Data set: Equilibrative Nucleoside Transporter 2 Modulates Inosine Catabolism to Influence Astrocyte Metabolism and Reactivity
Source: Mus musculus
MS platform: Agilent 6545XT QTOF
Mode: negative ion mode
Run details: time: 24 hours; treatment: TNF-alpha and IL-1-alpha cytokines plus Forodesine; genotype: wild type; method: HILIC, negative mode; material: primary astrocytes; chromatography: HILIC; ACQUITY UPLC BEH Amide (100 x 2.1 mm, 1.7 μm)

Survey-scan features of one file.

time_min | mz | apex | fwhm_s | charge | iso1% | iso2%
3.19 | 173.0 | 9.7e2 | 8 | - | - | -
3.25 | 119.0 | 4.5e3 | 2 | - | - | -
3.25 | 159.0 | 7.8e2 | 4 | - | - | -
3.25 | 350.9 | 6.9e2 | 2 | - | - | -
3.26 | 392.9 | 2.8e3 | 4 | - | - | -
3.26 | 141.0 | 2.6e3 | 5 | - | - | -
3.26 | 294.9 | 1.7e3 | 3 | - | - | -
3.26 | 115.0 | 1.4e3 | 5 | - | - | -
3.26 | 394.9 | 7.2e2 | 3 | - | - | -
3.26 | 546.8 | 5.3e2 | 2 | - | - | -
3.27 | 490.9 | 1.8e3 | 5 | - | - | -
3.27 | 492.9 | 6.2e2 | 5 | - | - | -
3.27 | 742.8 | 5.3e2 | 5 | - | - | -
3.28 | 408.9 | 4.6e3 | 10 | 1 | 7 | -
3.28 | 310.9 | 3.1e3 | 9 | - | - | -
3.28 | 590.8 | 1.5e3 | 12 | - | - | -
3.28 | 508.9 | 1.4e3 | 9 | - | - | -
3.28 | 312.9 | 6.6e2 | 8 | - | - | -
3.28 | 938.7 | 4.7e2 | 4 | - | - | -
3.28 | 840.7 | 4.5e2 | 7 | - | - | -
3.28 | 506.9 | 4.2e3 | 9 | 1 | 11 | -
3.28 | 588.8 | 4.1e3 | 9 | 1 | 10 | -
3.29 | 688.8 | 2.5e3 | 14 | 1 | 13 | 20
3.29 | 952.7 | 4.4e2 | 3 | 1 | 83 | -
3.30 | 686.8 | 5.8e3 | 13 | 1 | 11 | -
3.30 | 784.8 | 4.5e3 | 18 | 1 | 14 | -
3.30 | 410.9 | 1.1e3 | 10 | - | - | -
3.31 | 786.8 | 2.4e3 | 18 | 1 | 15 | 22
3.31 | 606.9 | 1.0e3 | 13 | - | - | -
3.31 | 984.7 | 7.0e2 | 21 | - | - | -
3.32 | 159.0 | 1.6e4 | 4 | - | - | -
3.32 | 604.9 | 2.3e3 | 14 | 1 | 13 | -
3.32 | 883.8 | 6.4e2 | 19 | - | - | -
3.33 | 744.9 | 2.2e4 | 3 | - | - | -
3.33 | 143.0 | 5.8e2 | 21 | - | - | -
3.33 | 982.7 | 2.7e3 | 21 | - | - | -
3.33 | 884.8 | 2.0e3 | 21 | 1 | 18 | -
3.35 | 159.0 | 1.7e4 | 2 | - | - | -
3.35 | 1080.7 | 1.4e3 | 20 | 1 | 24 | -
3.36 | 882.8 | 3.2e3 | 21 | - | - | -
3.37 | 980.7 | 3.5e3 | 20 | 1 | 24 | -
3.37 | 1079.7 | 4.9e2 | 19 | - | - | -
3.37 | 886.8 | 4.8e2 | 21 | - | - | -
3.38 | 1178.7 | 9.1e2 | 20 | - | - | -
3.38 | 1082.7 | 4.4e2 | 21 | - | - | -
3.39 | 842.8 | 1.4e4 | 5 | - | - | -
3.39 | 983.7 | 5.8e2 | 19 | - | - | -
3.40 | 648.9 | 1.8e4 | 22 | - | - | -
3.40 | 745.9 | 3.1e3 | 22 | - | - | -
3.40 | 1078.7 | 1.4e3 | 21 | - | - | -
3.40 | 1176.7 | 7.1e2 | 20 | 1 | 54 | -
3.41 | 159.0 | 1.8e4 | 19 | - | - | -
3.42 | 59.0 | 1.8e5 | 31 | - | - | -
3.42 | 1276.7 | 5.7e2 | 20 | - | - | -
3.43 | 744.9 | 3.5e4 | 19 | - | - | -
3.43 | 255.0 | 2.7e4 | 24 | - | - | -
3.43 | 356.9 | 7.9e2 | 24 | - | - | -
3.44 | 646.9 | 5.3e4 | 22 | 1 | 8 | -
3.46 | 157.0 | 4.0e5 | 26 | - | - | -
3.46 | 650.9 | 1.9e3 | 23 | - | - | -
3.46 | 1284.7 | 4.1e2 | 13 | - | - | -
3.47 | 257.0 | 2.8e3 | 24 | - | - | -
3.47 | 1274.7 | 4.4e2 | 18 | - | - | -
3.48 | 256.0 | 1.3e3 | 25 | - | - | -
3.48 | 1041.8 | 6.5e2 | 19 | - | - | -
3.48 | 990.8 | 4.7e2 | 17 | - | - | -
3.49 | 746.8 | 1.5e4 | 20 | - | - | -
3.49 | 552.9 | 1.2e3 | 23 | - | - | -
3.50 | 844.8 | 9.0e3 | 20 | - | - | -
3.50 | 940.8 | 7.5e3 | 19 | - | - | -
3.50 | 355.9 | 8.8e2 | 23 | - | - | -
3.51 | 452.9 | 2.0e4 | 22 | 1 | 8 | -
3.51 | 748.8 | 1.9e3 | 21 | - | - | -
3.52 | 450.9 | 1.0e5 | 23 | - | - | -
3.52 | 1040.8 | 2.2e3 | 18 | - | - | -
3.53 | 353.9 | 4.9e3 | 23 | - | - | -
3.53 | 942.8 | 4.5e3 | 19 | - | - | -
3.53 | 1038.8 | 2.9e3 | 18 | 1 | 38 | -
3.53 | 846.8 | 1.6e3 | 20 | - | - | -
3.53 | 1136.8 | 1.1e3 | 18 | - | - | -
3.53 | 1235.7 | 7.0e2 | 14 | - | - | -
3.53 | 843.8 | 2.1e3 | 21 | - | - | -
3.54 | 549.9 | 3.2e3 | 23 | - | - | -
3.54 | 160.0 | 7.4e2 | 25 | - | - | -
3.55 | 941.8 | 1.4e3 | 20 | - | - | -
3.55 | 944.8 | 1.0e3 | 20 | - | - | -
3.55 | 1334.7 | 5.7e2 | 13 | 1 | 58 | -
3.56 | 550.9 | 1.2e4 | 22 | - | - | -
3.56 | 845.8 | 1.2e3 | 20 | - | - | -
3.56 | 1137.8 | 6.8e2 | 16 | - | - | -
3.56 | 1139.8 | 4.5e2 | 17 | - | - | -
3.57 | 352.9 | 1.1e5 | 23 | - | - | -
3.57 | 842.8 | 1.8e4 | 15 | - | - | -
3.57 | 943.8 | 8.3e2 | 22 | - | - | -
3.57 | 1088.8 | 4.5e2 | 17 | 1 | 89 | -
3.57 | 1285.7 | 4.2e2 | 12 | - | - | -
3.58 | 548.9 | 4.7e4 | 22 | - | - | -
3.58 | 1234.7 | 7.7e2 | 16 | - | - | -
3.58 | 354.9 | 1.5e4 | 23 | - | - | -
3.58 | 1138.8 | 1.3e3 | 16 | - | - | -
3.58 | 1236.7 | 1.0e3 | 17 | 1 | 49 | -
3.58 | 1186.7 | 4.1e2 | 14 | 1 | 110 | -
3.59 | 451.9 | 5.4e3 | 23 | - | - | -
3.60 | 158.0 | 1.0e4 | 25 | - | - | -
3.61 | 60.0 | 2.4e3 | 30 | - | - | -
3.61 | 454.9 | 1.6e3 | 22 | - | - | -
3.62 | 61.0 | 6.4e2 | 29 | - | - | -
3.65 | 88.0 | 1.1e3 | 8 | - | - | -
3.66 | 108.0 | 4.6e2 | 2 | - | - | -
3.67 | 1022.8 | 9.8e2 | 3 | 1 | 31 | -
3.67 | 1024.8 | 8.8e2 | 5 | - | - | -
3.68 | 630.9 | 1.3e4 | 4 | 1 | 8 | -
3.68 | 728.9 | 9.0e3 | 3 | 1 | 13 | -
3.68 | 826.9 | 5.4e3 | 3 | 1 | 15 | -
3.68 | 730.9 | 3.3e3 | 3 | - | - | -
3.68 | 924.8 | 2.4e3 | 3 | 1 | 18 | -
3.68 | 828.9 | 2.3e3 | 3 | - | - | -
3.68 | 670.8 | 7.2e2 | 4 | - | - | -
3.68 | 768.8 | 6.3e2 | 4 | - | - | -
3.68 | 1120.8 | 4.4e2 | 3 | - | - | -
3.68 | 434.9 | 3.6e4 | 3 | 1 | 6 | 12
3.68 | 337.0 | 3.3e4 | 2 | 1 | 5 | 8
3.68 | 239.0 | 1.8e4 | 3 | 1 | 4 | 6
3.68 | 532.9 | 1.5e4 | 3 | 1 | 8 | 18
3.68 | 712.9 | 7.0e3 | 1 | - | - | -
3.68 | 810.9 | 4.1e3 | 2 | - | - | -
3.68 | 908.9 | 1.5e3 | 1 | - | - | -
3.68 | 1006.8 | 8.8e2 | 1 | - | - | -
3.68 | 572.9 | 5.5e2 | 2 | - | - | -
3.68 | 295.0 | 4.8e2 | 2 | - | - | -
3.69 | 419.0 | 4.0e4 | 2 | 1 | 6 | 8
3.69 | 516.9 | 1.5e4 | 2 | - | - | -
3.69 | 599.0 | 1.2e4 | 1 | - | - | -
3.69 | 614.9 | 1.1e4 | 2 | - | - | -
3.69 | 696.9 | 1.0e4 | 2 | - | - | -
3.69 | 794.9 | 6.2e3 | 2 | - | - | -
3.69 | 616.9 | 2.2e3 | 1 | - | - | -
3.69 | 714.9 | 2.2e3 | 1 | - | - | -
3.69 | 518.9 | 2.1e3 | 3 | - | - | -
3.70 | 403.0 | 6.8e4 | 2 | 1 | 5 | 4
3.70 | 321.0 | 4.3e4 | 2 | 1 | 5 | 4
3.70 | 583.0 | 2.1e4 | 2 | 1 | 9 | 9
3.70 | 501.0 | 1.9e4 | 2 | 1 | 7 | 9
3.70 | 681.0 | 1.4e4 | 2 | - | - | -
3.70 | 763.0 | 1.0e4 | 1 | - | - | -
3.70 | 778.9 | 5.7e3 | 1 | - | - | -
3.70 | 765.0 | 1.8e3 | 1 | - | - | -
3.70 | 966.8 | 5.9e2 | 4 | - | - | -
3.71 | 485.0 | 3.8e4 | 3 | 1 | 7 | 4
3.71 | 665.0 | 2.2e4 | 2 | 1 | 10 | 9
3.71 | 747.0 | 1.7e4 | 2 | 1 | 12 | -
3.71 | 829.0 | 6.9e3 | 3 | 1 | 15 | 12
3.71 | 926.9 | 1.9e3 | 5 | 1 | 22 | 27
3.71 | 1008.9 | 1.1e3 | 2 | - | - | -
3.71 | 950.9 | 7.9e2 | 2 | - | - | -
3.71 | 868.9 | 6.7e2 | 3 | - | - | -
3.71 | 1091.0 | 5.4e2 | 3 | - | - | -
3.71 | 1032.9 | 4.5e2 | 3 | - | - | -
3.72 | 141.0 | 8.4e5 | 5 | 1 | 3 | -
3.72 | 223.0 | 9.1e4 | 4 | 1 | 3 | 1
3.72 | 649.0 | 5.0e4 | 3 | 1 | 9 | 4
3.72 | 567.0 | 3.8e4 | 4 | 1 | 8 | 5
3.72 | 911.0 | 2.9e3 | 4 | 1 | 22 | 17
3.72 | 345.0 | 2.7e3 | 3 | - | - | -
3.72 | 993.0 | 2.0e3 | 3 | 1 | 27 | -
3.72 | 1075.0 | 7.5e2 | 4 | - | - | -
3.72 | 1016.9 | 6.4e2 | 4 | 1 | 80 | -
3.73 | 305.0 | 2.0e5 | 4 | 1 | 4 | 1
3.73 | 731.0 | 3.5e4 | 3 | 1 | 11 | 5
3.73 | 1059.0 | 1.4e3 | 3 | 1 | 32 | -
3.73 | 1141.0 | 6.6e2 | 2 | - | - | -
3.73 | 1026.0 | 4.5e2 | 2 | - | - | -
3.73 | 1239.0 | 4.3e2 | 2 | - | - | -
3.73 | 1247.0 | 4.2e2 | 2 | - | - | -
3.73 | 387.0 | 2.6e5 | 4 | 1 | 5 | 1
3.73 | 469.0 | 1.3e5 | 3 | 1 | 7 | 1
3.73 | 551.0 | 8.8e4 | 3 | 1 | 8 | 1
3.73 | 633.0 | 7.9e4 | 3 | 1 | 9 | 2
3.73 | 715.0 | 5.0e4 | 3 | 1 | 10 | 2
3.73 | 797.0 | 1.5e4 | 2 | 1 | 12 | 3
3.73 | 813.0 | 1.4e4 | 3 | 1 | 14 | 7
3.73 | 895.0 | 5.3e3 | 3 | 1 | 17 | 10
3.73 | 879.0 | 4.6e3 | 2 | 1 | 17 | -
3.73 | 977.0 | 3.3e3 | 3 | 1 | 22 | -
3.73 | 961.0 | 2.1e3 | 2 | 1 | 21 | -
3.73 | 985.0 | 8.4e2 | 3 | - | - | -
3.73 | 1043.0 | 7.3e2 | 3 | - | - | -
3.73 | 1223.0 | 5.1e2 | 2 | - | - | -
3.73 | 1157.0 | 5.1e2 | 2 | - | - | -
3.73 | 1149.0 | 4.5e2 | 2 | - | - | -
3.74 | 657.0 | 2.2e3 | 3 | - | - | -
3.74 | 739.0 | 1.8e3 | 3 | - | - | -
3.74 | 821.0 | 1.2e3 | 3 | - | - | -
3.74 | 1001.0 | 1.0e3 | 3 | - | - | -
3.74 | 903.0 | 9.3e2 | 3 | - | - | -
3.74 | 1067.0 | 5.3e2 | 2 | - | - | -
3.74 | 97.0 | 5.1e2 | 7 | - | - | -
3.74 | 1083.0 | 4.7e2 | 3 | - | - | -
3.74 | 1010.0 | 4.4e2 | 2 | - | - | -
3.75 | 575.0 | 2.5e3 | 3 | - | - | -
